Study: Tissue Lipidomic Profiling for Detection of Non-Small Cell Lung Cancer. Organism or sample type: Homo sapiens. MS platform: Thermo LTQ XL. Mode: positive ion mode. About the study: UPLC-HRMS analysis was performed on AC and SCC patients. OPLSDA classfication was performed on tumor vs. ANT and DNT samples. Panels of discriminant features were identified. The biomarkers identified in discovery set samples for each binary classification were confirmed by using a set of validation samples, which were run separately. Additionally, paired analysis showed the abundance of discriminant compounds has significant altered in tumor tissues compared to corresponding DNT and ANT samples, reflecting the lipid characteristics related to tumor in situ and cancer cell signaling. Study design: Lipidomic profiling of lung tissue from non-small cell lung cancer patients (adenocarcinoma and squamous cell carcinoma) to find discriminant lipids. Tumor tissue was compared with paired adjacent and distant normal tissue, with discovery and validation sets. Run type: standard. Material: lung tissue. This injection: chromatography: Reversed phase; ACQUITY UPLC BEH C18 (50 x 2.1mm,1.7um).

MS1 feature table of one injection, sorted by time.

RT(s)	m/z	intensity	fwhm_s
373	121.0399	1.9e5	252
373	750.5594	1.2e5	51
373	389.1232	1.0e5	40
373	410.3473	9.7e4	17
373	453.1671	9.4e4	17
375	138.0662	1.2e5	40
375	276.1957	1.1e5	61
377	414.4303	1.0e5	8
379	267.0950	1.3e5	68
379	127.0391	1.1e5	51
379	473.2653	1.0e5	21
379	116.0821	8.0e4	17
382	527.1586	1.3e5	74
382	116.0709	9.9e4	49
382	230.1749	9.3e4	13
382	314.2689	9.2e4	32
384	136.0618	1.6e5	344
384	1157.0112	1.5e5	8
384	636.8997	1.3e5	40
384	480.3530	1.1e5	42
384	828.6183	9.5e4	36
384	517.3112	9.4e4	55
384	177.1273	8.0e4	11
386	677.5822	1.6e5	150
386	547.4903	9.8e4	8
388	121.1247	2.2e5	15
388	458.2804	8.8e4	21
390	651.5668	2.4e5	159
390	737.5459	1.4e5	23
390	571.1421	1.2e5	23
390	496.4208	1.1e5	23
390	246.1013	1.1e5	64
390	121.1271	8.8e4	17
390	319.2437	8.8e4	21
390	207.0725	8.6e4	47
392	758.2220	1.2e5	60
392	296.0239	1.0e5	15
392	155.0814	1.0e5	17
394	548.8478	1.5e5	74
394	186.1124	1.3e5	42
